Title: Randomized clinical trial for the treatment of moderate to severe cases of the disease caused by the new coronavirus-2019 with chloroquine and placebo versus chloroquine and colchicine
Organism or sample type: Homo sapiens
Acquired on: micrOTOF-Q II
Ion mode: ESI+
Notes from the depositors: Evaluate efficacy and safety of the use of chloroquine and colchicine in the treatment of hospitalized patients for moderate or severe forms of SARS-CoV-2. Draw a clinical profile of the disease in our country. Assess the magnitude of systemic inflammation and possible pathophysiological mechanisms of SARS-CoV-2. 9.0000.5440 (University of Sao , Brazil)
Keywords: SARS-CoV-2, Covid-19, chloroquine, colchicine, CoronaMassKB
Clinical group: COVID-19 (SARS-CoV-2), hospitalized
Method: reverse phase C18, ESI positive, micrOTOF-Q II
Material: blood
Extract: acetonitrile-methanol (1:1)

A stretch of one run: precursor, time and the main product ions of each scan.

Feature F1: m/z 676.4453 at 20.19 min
intermediate [5-20%]: 286.989 / 320.058 / 352.803 / 353.015 / 432.010 / 475.914 / 495.805 / 508.033 / 521.192 / 528.306 / 546.315 / 578.473 / 585.333 / 591.779 / 594.303 / 618.372 / 628.344. dominant [above 20% of base peak]: 98.979 / 112.130 / 120.972 / 311.310 / 323.193 / 412.908 / 437.099 / 464.280 / 562.378 / 637.287 / 674.438.

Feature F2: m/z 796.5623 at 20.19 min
dominant [above 20% of base peak]: 102.082 / 113.055 / 124.893 / 125.002 / 184.083 / 283.009 / 305.975 / 323.179 / 326.022 / 364.965 / 425.208 / 457.145 / 485.198 / 490.354 / 495.398 / 501.388 / 519.376 / 520.407 / 521.313 / 543.382 / 570.697 / 585.351 / 592.053 / 633.241 / 642.964 / 710.822 / 771.271 / 787.837.

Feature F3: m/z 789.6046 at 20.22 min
intermediate [5-20%]: 97.060 / 104.111 / 105.059 / 124.996 / 137.085 / 279.255 / 283.962 / 324.011 / 352.285 / 373.025 / 388.040 / 406.292 / 420.273 / 449.783 / 489.357 / 504.927 / 525.954 / 584.478 / 591.341 / 592.366 / 592.479 / 644.560 / 651.749 / 780.508. dominant [above 20% of base peak]: 605.536 / 606.544 / 651.523 / 789.612.

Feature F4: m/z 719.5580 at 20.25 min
intermediate [5-20%]: 107.044 / 126.001 / 184.082 / 315.188 / 319.814 / 323.905 / 337.809 / 411.291 / 455.916 / 461.889 / 525.191 / 537.311 / 566.311 / 583.135 / 603.367 / 643.992 / 653.404 / 662.256 / 668.350 / 675.164 / 676.729 / 678.247 / 712.490. dominant [above 20% of base peak]: 104.102 / 124.996 / 716.480 / 717.566 / 719.568.

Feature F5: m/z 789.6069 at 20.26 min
minor [below 5%]: 341.297 / 359.838 / 570.500 / 575.493 / 613.492 / 673.229 / 772.493. intermediate [5-20%]: 121.062 / 184.071 / 197.939 / 310.305 / 358.296 / 405.275 / 464.296 / 577.212 / 581.297 / 608.527 / 629.245 / 652.708 / 655.310 / 662.633 / 667.776 / 745.231 / 780.556. dominant [above 20% of base peak]: 605.549 / 606.548 / 651.517 / 789.603.

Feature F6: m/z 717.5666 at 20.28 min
intermediate [5-20%]: 98.979 / 104.103 / 105.101 / 124.994 / 170.018 / 184.063 / 305.993 / 318.102 / 320.928 / 335.179 / 388.978 / 439.335 / 448.789 / 449.149 / 504.280 / 511.042 / 584.884 / 586.355 / 595.363 / 607.251 / 613.097 / 637.781 / 673.270 / 677.355 / 702.363 / 715.404 / 715.896. dominant [above 20% of base peak]: 717.569.

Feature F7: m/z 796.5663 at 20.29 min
intermediate [5-20%]: 104.110 / 237.139 / 323.955 / 345.091 / 363.411 / 402.740 / 409.337 / 453.138 / 504.344 / 519.256 / 521.403 / 521.528 / 536.520 / 554.094 / 658.202 / 724.498 / 737.432 / 738.472 / 754.358 / 764.536 / 788.571. dominant [above 20% of base peak]: 184.065 / 184.130 / 410.347 / 467.247 / 519.398 / 681.165 / 796.575.

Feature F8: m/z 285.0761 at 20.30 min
minor [below 5%]: 89.033 / 99.001 / 116.049 / 120.030 / 120.159 / 122.997 / 138.822 / 257.882 / 259.093. intermediate [5-20%]: 117.045 / 257.091. dominant [above 20% of base peak]: 285.074.

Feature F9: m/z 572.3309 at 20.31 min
minor [below 5%]: 103.059 / 104.100 / 105.066 / 129.090 / 309.198 / 315.186 / 329.275 / 358.232 / 365.198 / 369.900 / 371.247 / 408.959 / 423.291 / 460.290 / 479.721 / 505.363 / 511.338 / 527.857 / 535.099 / 536.567 / 549.931 / 570.536. intermediate [5-20%]: 98.978 / 124.996 / 184.079 / 286.105 / 327.199. dominant [above 20% of base peak]: 572.331.

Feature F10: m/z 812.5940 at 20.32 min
intermediate [5-20%]: 141.125 / 285.356 / 323.141 / 342.303 / 343.110 / 355.975 / 374.264 / 375.263 / 406.793 / 409.319 / 564.205 / 565.283 / 594.309 / 607.559 / 627.999 / 659.393 / 730.370 / 741.576 / 761.212 / 797.622. dominant [above 20% of base peak]: 104.108 / 306.830 / 341.306 / 613.505 / 627.530 / 628.525 / 629.542 / 812.592.

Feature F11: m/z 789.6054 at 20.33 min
minor [below 5%]: 651.923. intermediate [5-20%]: 124.995 / 283.115 / 284.000 / 297.997 / 306.261 / 308.275 / 354.881 / 363.973 / 372.329 / 405.321 / 406.293 / 477.347 / 506.411 / 592.329 / 607.528 / 608.515 / 613.473 / 650.481 / 653.252 / 743.495 / 757.538 / 771.405 / 772.524. dominant [above 20% of base peak]: 605.540 / 606.543 / 651.532 / 789.610.

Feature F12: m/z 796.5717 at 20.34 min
intermediate [5-20%]: 87.093 / 96.084 / 104.114 / 323.843 / 346.108 / 401.325 / 465.794 / 489.466 / 490.346 / 501.875 / 508.350 / 515.860 / 520.428 / 566.801 / 617.219 / 655.655 / 657.470 / 724.082 / 754.606 / 764.258 / 780.545 / 785.589 / 788.529 / 793.920. dominant [above 20% of base peak]: 184.070 / 306.002 / 738.520 / 796.561.

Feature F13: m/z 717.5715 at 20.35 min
intermediate [5-20%]: 86.087 / 98.986 / 125.018 / 265.260 / 281.001 / 345.942 / 397.071 / 401.894 / 422.997 / 439.342 / 439.500 / 440.314 / 448.921 / 473.074 / 475.115 / 477.882 / 504.287 / 535.238 / 569.886 / 584.397 / 596.193 / 599.385 / 605.542 / 655.251 / 657.320 / 709.212 / 715.522. dominant [above 20% of base peak]: 717.574.

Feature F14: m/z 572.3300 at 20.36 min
minor [below 5%]: 119.083 / 131.079 / 143.000 / 207.825 / 287.008 / 298.869 / 344.004 / 348.782 / 353.025 / 368.976 / 372.052 / 372.216 / 373.152 / 420.938 / 435.761 / 436.908 / 459.955 / 486.908 / 498.760 / 531.243 / 551.507 / 558.245. intermediate [5-20%]: 103.038 / 104.104 / 184.066 / 371.283. dominant [above 20% of base peak]: 125.002 / 572.322.

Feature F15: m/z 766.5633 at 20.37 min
minor [below 5%]: 98.983 / 104.100 / 125.018 / 184.073 / 262.923 / 301.983 / 311.183 / 324.902 / 326.059 / 347.179 / 457.370 / 465.401 / 477.287 / 489.080 / 491.490 / 493.408 / 582.837 / 612.978 / 626.279 / 628.764 / 629.523 / 698.414 / 719.558 / 729.407 / 732.652 / 732.925 / 764.555. dominant [above 20% of base peak]: 766.565.

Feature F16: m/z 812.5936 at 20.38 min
intermediate [5-20%]: 308.291 / 335.150 / 453.199 / 465.383 / 480.863 / 553.577 / 679.167 / 710.927 / 809.913 / 810.393. dominant [above 20% of base peak]: 120.966 / 124.991 / 184.064 / 185.072 / 263.237 / 355.004 / 375.271 / 384.144 / 524.311 / 562.014 / 594.320 / 627.538 / 628.538 / 629.529 / 702.175 / 753.534 / 799.185 / 812.601.

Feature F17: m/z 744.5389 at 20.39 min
minor [below 5%]: 347.116 / 426.175 / 439.329 / 450.113 / 498.159 / 526.356 / 610.921 / 701.819 / 742.181. intermediate [5-20%]: 107.958 / 125.001 / 315.215 / 482.393 / 553.658 / 560.429 / 594.320 / 610.308 / 627.517 / 628.533 / 653.491 / 672.148 / 682.437 / 685.206 / 689.608 / 707.950 / 724.450 / 742.561. dominant [above 20% of base peak]: 744.540.

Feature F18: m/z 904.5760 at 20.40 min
intermediate [5-20%]: 97.058 / 286.977 / 368.829 / 441.214 / 448.328 / 495.116 / 503.125 / 730.260 / 806.546 / 823.936 / 832.083 / 867.500. dominant [above 20% of base peak]: 95.077 / 105.064 / 279.997 / 297.032 / 305.975 / 306.967 / 323.170 / 342.307 / 342.394 / 397.163 / 562.245 / 594.312 / 628.534 / 629.530 / 630.588 / 785.581.

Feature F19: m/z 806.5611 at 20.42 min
minor [below 5%]: 124.988 / 132.988 / 185.076 / 316.937 / 341.319 / 407.966 / 489.340 / 493.058 / 525.363 / 534.170 / 572.334 / 641.783 / 644.358 / 645.463 / 696.038 / 721.516. intermediate [5-20%]: 98.979 / 104.116 / 146.977 / 184.082 / 343.958 / 397.256 / 468.239 / 582.847 / 729.089 / 747.471 / 748.555. dominant [above 20% of base peak]: 806.561.

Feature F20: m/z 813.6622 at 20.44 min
intermediate [5-20%]: 150.157 / 315.278 / 429.084 / 448.969 / 526.287 / 557.394 / 567.815 / 604.938 / 716.386 / 761.582 / 781.617 / 796.125. dominant [above 20% of base peak]: 104.097 / 184.072 / 280.928 / 380.315 / 502.310 / 511.053 / 590.258 / 593.987 / 628.518 / 629.520 / 630.595 / 778.216 / 780.217 / 792.567 / 796.548 / 797.639.

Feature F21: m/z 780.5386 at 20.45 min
intermediate [5-20%]: 86.090 / 104.100 / 119.106 / 121.096 / 124.989 / 146.979 / 184.068 / 304.092 / 341.298 / 367.983 / 376.157 / 387.280 / 387.788 / 472.801 / 480.109 / 522.361 / 542.227 / 544.917 / 552.316 / 567.158 / 615.094 / 638.319 / 666.894 / 669.158 / 722.482 / 730.081 / 758.560. dominant [above 20% of base peak]: 780.535.

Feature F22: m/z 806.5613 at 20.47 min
minor [below 5%]: 99.030 / 143.096 / 146.973 / 264.289 / 283.991 / 285.012 / 478.344 / 500.286 / 531.408 / 541.893 / 547.262 / 549.479 / 607.444 / 619.298 / 624.518 / 662.250 / 667.211 / 667.471 / 672.020 / 672.427 / 730.521. intermediate [5-20%]: 86.086 / 104.102 / 184.081 / 497.338 / 747.478. dominant [above 20% of base peak]: 124.994 / 806.554.

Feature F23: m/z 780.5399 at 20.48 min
minor [below 5%]: 95.081 / 184.060 / 284.698 / 296.206 / 327.211 / 465.262 / 469.858 / 471.132 / 526.206 / 562.982 / 585.266 / 595.318 / 597.502 / 598.467 / 627.551 / 632.412 / 638.560 / 646.408 / 693.871 / 777.738 / 778.443. intermediate [5-20%]: 98.980 / 109.100 / 511.287 / 651.961 / 721.469 / 722.464. dominant [above 20% of base peak]: 780.539.

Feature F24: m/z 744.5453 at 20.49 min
minor [below 5%]: 267.065 / 269.204 / 303.018 / 356.811 / 359.926 / 361.275 / 388.147 / 516.778 / 525.406 / 526.367 / 540.507 / 573.318 / 591.820 / 594.288 / 600.521 / 617.921 / 628.525 / 642.673 / 682.363 / 727.817. intermediate [5-20%]: 109.098 / 467.351 / 560.459 / 629.538 / 741.482 / 742.302 / 742.530. dominant [above 20% of base peak]: 744.541.

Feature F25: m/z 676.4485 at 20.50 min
minor [below 5%]: 356.144 / 387.178 / 401.131 / 401.216 / 482.141 / 495.382 / 502.359 / 530.138 / 594.321 / 610.903 / 622.457 / 634.324 / 645.812 / 670.768. intermediate [5-20%]: 104.104 / 124.986 / 143.006 / 184.071 / 363.235 / 398.156 / 437.798 / 514.553 / 544.376 / 580.406 / 610.770 / 658.429. dominant [above 20% of base peak]: 674.423 / 676.451.

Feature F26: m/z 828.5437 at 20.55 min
dominant [above 20% of base peak]: 124.994 / 341.342 / 359.949 / 428.219 / 481.101 / 483.996 / 490.239 / 492.261 / 509.259 / 544.562 / 545.632 / 557.758 / 558.039 / 561.444 / 594.379 / 624.496 / 645.481 / 647.562 / 648.492 / 690.334 / 694.218 / 767.641 / 769.310 / 771.493 / 796.400 / 806.534 / 814.135 / 828.540.

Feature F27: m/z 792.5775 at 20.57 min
minor [below 5%]: 351.151. intermediate [5-20%]: 97.093 / 104.117 / 119.078 / 268.118 / 310.293 / 311.259 / 355.944 / 387.041 / 409.322 / 431.461 / 440.842 / 443.138 / 517.398 / 527.304 / 542.747 / 579.388 / 607.573 / 608.540 / 632.980 / 651.543 / 723.975 / 780.522 / 785.555. dominant [above 20% of base peak]: 124.994 / 184.069 / 652.527 / 792.572.

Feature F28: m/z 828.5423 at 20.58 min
intermediate [5-20%]: 98.981 / 119.079 / 309.281 / 355.176 / 364.995 / 371.141 / 394.284 / 457.263 / 513.311 / 515.222 / 589.505 / 594.314 / 595.314 / 645.462 / 703.482 / 743.050 / 770.470 / 772.507 / 806.533 / 811.467 / 812.470 / 823.557. dominant [above 20% of base peak]: 107.043 / 283.175 / 769.478 / 771.467 / 789.091 / 828.532.

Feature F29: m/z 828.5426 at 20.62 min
intermediate [5-20%]: 107.077 / 142.997 / 162.143 / 268.965 / 280.851 / 427.389 / 441.238 / 457.243 / 553.555 / 558.219 / 573.260 / 626.550 / 628.837 / 644.525 / 646.492 / 660.621 / 675.390 / 757.289 / 762.404 / 769.440 / 770.548. dominant [above 20% of base peak]: 98.975 / 331.011 / 513.244 / 575.275 / 695.266 / 771.446 / 828.549.

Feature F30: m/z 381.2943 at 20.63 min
intermediate [5-20%]: 116.073 / 133.087 / 135.109 / 295.729 / 300.242 / 339.407 / 347.934 / 357.366. dominant [above 20% of base peak]: 116.974 / 132.986 / 134.993 / 138.976 / 283.093 / 295.218 / 321.253 / 337.165 / 339.191 / 340.172 / 341.160 / 355.180.

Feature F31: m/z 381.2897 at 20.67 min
intermediate [5-20%]: 154.896 / 277.835 / 341.418 / 361.171 / 362.858. dominant [above 20% of base peak]: 66.896 / 95.108 / 125.986 / 135.900 / 203.052 / 278.157 / 278.251 / 298.121 / 302.012 / 327.961 / 335.232 / 337.262 / 339.196 / 340.184 / 341.166 / 343.186 / 357.178 / 360.196 / 362.178 / 371.222.

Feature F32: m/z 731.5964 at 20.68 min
minor [below 5%]: 258.079 / 300.961 / 322.925 / 342.240 / 363.239 / 372.907 / 373.156 / 396.976 / 421.017 / 615.218 / 621.992 / 669.422 / 681.281 / 695.492. intermediate [5-20%]: 124.991 / 184.072 / 284.289 / 345.137 / 371.147 / 457.227 / 548.333 / 559.615 / 578.828 / 589.497 / 594.315 / 595.091 / 698.441. dominant [above 20% of base peak]: 731.603.

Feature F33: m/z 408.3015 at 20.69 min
intermediate [5-20%]: 175.194. dominant [above 20% of base peak]: 124.994 / 251.174 / 279.083 / 314.305 / 366.776 / 389.120 / 406.303.

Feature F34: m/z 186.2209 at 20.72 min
intermediate [5-20%]: 46.881 / 130.636. dominant [above 20% of base peak]: 130.147.

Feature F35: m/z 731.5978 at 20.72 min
intermediate [5-20%]: 104.097 / 145.093 / 184.066 / 284.295 / 306.277 / 338.130 / 381.279 / 403.218 / 448.219 / 463.532 / 491.370 / 493.287 / 549.205 / 589.512 / 594.360 / 608.340 / 615.126 / 631.080 / 636.356 / 647.563 / 669.124 / 671.345 / 674.208 / 676.407 / 713.501 / 715.443. dominant [above 20% of base peak]: 729.585 / 731.592.

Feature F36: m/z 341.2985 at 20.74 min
intermediate [5-20%]: 49.039 / 279.715 / 279.809 / 284.059 / 284.822 / 305.127. dominant [above 20% of base peak]: 91.048 / 109.108 / 275.101 / 284.292 / 303.915 / 341.296.

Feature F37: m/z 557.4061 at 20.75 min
dominant [above 20% of base peak]: 112.088 / 124.998 / 135.067 / 257.996 / 258.889 / 277.052 / 284.191 / 295.207 / 307.175 / 313.317 / 324.049 / 331.163 / 354.035 / 360.198 / 361.254 / 371.231 / 372.218 / 382.311 / 395.159 / 396.042 / 415.287 / 422.084 / 429.420 / 495.364 / 504.390 / 525.376 / 547.317 / 554.565.

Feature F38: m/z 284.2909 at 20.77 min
minor [below 5%]: 88.073 / 102.087 / 103.099 / 114.034 / 116.041 / 116.098 / 125.008 / 144.056 / 154.047 / 165.062 / 232.126 / 257.082. dominant [above 20% of base peak]: 284.290.

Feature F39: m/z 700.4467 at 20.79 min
minor [below 5%]: 119.085 / 279.145 / 306.967 / 369.260 / 382.036 / 439.391 / 440.316 / 502.099 / 503.296 / 503.417 / 561.514 / 562.422 / 575.417 / 576.189 / 585.346 / 586.114 / 603.478 / 618.113 / 643.382 / 646.362 / 651.430 / 662.777 / 663.509 / 681.437. intermediate [5-20%]: 124.994 / 184.084 / 698.473. dominant [above 20% of base peak]: 700.448.

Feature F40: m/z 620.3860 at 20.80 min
minor [below 5%]: 86.091 / 124.996 / 153.093 / 306.271 / 377.991 / 383.141 / 397.111 / 403.244 / 427.348 / 464.203 / 469.413 / 472.104 / 476.544 / 487.348 / 488.265 / 494.242 / 516.785 / 534.273 / 552.170 / 576.427 / 577.233 / 579.143 / 615.588 / 617.460 / 618.560. intermediate [5-20%]: 457.249 / 479.239. dominant [above 20% of base peak]: 620.388.

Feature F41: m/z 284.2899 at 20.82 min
minor [below 5%]: 96.078 / 102.085 / 107.082 / 111.090 / 113.005 / 165.064 / 241.098 / 267.285. dominant [above 20% of base peak]: 284.291.

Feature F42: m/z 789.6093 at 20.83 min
intermediate [5-20%]: 109.096 / 120.036 / 124.995 / 292.959 / 315.156 / 339.288 / 352.273 / 368.906 / 398.188 / 419.244 / 450.259 / 502.179 / 525.200 / 554.750 / 604.562 / 607.513 / 627.095 / 651.527 / 665.393 / 758.556 / 772.060 / 772.521 / 775.551 / 783.802. dominant [above 20% of base peak]: 184.067 / 605.540 / 606.550 / 789.606.

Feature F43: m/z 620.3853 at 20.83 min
minor [below 5%]: 98.970 / 282.286 / 348.192 / 359.927 / 381.283 / 420.081 / 434.067 / 437.318 / 439.336 / 457.251 / 460.190 / 492.305 / 496.891 / 507.264 / 511.238 / 520.510 / 521.240 / 534.363 / 537.322 / 580.158 / 581.779 / 602.342. intermediate [5-20%]: 125.006 / 376.919 / 459.282 / 477.373 / 605.389. dominant [above 20% of base peak]: 620.386.

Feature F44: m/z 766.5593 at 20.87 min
minor [below 5%]: 104.099 / 109.106 / 143.029 / 184.109 / 282.265 / 354.290 / 386.271 / 408.281 / 510.674 / 537.136 / 549.732 / 610.580 / 629.400 / 635.121 / 647.938 / 738.372 / 763.442. intermediate [5-20%]: 355.271 / 625.509 / 629.554 / 764.535. dominant [above 20% of base peak]: 623.496 / 624.500 / 766.559.

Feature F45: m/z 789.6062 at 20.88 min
intermediate [5-20%]: 95.072 / 109.099 / 184.070 / 185.075 / 283.986 / 339.308 / 355.924 / 405.291 / 419.250 / 481.375 / 482.305 / 493.714 / 511.936 / 536.377 / 555.212 / 591.340 / 592.373 / 606.962 / 607.576 / 633.783 / 651.523 / 693.466 / 733.311 / 772.532 / 785.628. dominant [above 20% of base peak]: 605.538 / 606.559 / 789.615.

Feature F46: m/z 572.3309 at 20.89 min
intermediate [5-20%]: 98.975 / 103.035 / 104.118 / 285.277 / 287.096 / 313.367 / 329.237 / 341.325 / 341.826 / 368.084 / 371.213 / 381.292 / 383.172 / 392.176 / 397.293 / 415.244 / 416.225 / 417.245 / 419.158 / 434.238 / 458.245 / 488.204 / 511.212 / 535.543 / 549.346 / 551.220. dominant [above 20% of base peak]: 124.996 / 572.327.

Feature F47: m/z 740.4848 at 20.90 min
dominant [above 20% of base peak]: 381.292 / 382.295.

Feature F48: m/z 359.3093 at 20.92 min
minor [below 5%]: 99.088 / 267.159. intermediate [5-20%]: 109.095 / 111.111 / 123.118 / 127.108 / 267.262 / 285.264 / 306.095 / 342.295 / 346.308. dominant [above 20% of base peak]: 95.078 / 341.301.

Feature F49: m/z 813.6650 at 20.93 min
intermediate [5-20%]: 105.072 / 313.296 / 342.304 / 377.751 / 382.292 / 425.243 / 455.153 / 458.267 / 532.311 / 542.650 / 562.479 / 628.575 / 629.493 / 629.589 / 630.520 / 644.633 / 682.399 / 753.533 / 755.484 / 756.439 / 770.473 / 796.685 / 797.708 / 806.537. dominant [above 20% of base peak]: 184.067 / 381.286 / 457.249 / 813.676.

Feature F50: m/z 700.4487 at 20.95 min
minor [below 5%]: 112.096 / 117.087 / 185.076 / 305.977 / 338.213 / 339.000 / 340.009 / 341.086 / 398.262 / 439.354 / 441.260 / 443.141 / 496.383 / 525.336 / 549.227 / 557.414 / 562.452 / 585.112 / 603.539 / 604.528 / 641.323 / 685.491 / 697.417 / 697.558. intermediate [5-20%]: 98.981 / 381.285 / 698.459. dominant [above 20% of base peak]: 700.448.

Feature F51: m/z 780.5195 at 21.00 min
minor [below 5%]: 267.266 / 335.178 / 338.187 / 358.180 / 364.303 / 382.280 / 409.389 / 423.322 / 423.757 / 425.006 / 463.246 / 467.387 / 522.986 / 575.478 / 599.526 / 639.488 / 699.106. intermediate [5-20%]: 117.066 / 124.992 / 146.984 / 381.206 / 409.923 / 423.220 / 497.346 / 565.284 / 703.538 / 721.460. dominant [above 20% of base peak]: 780.520.
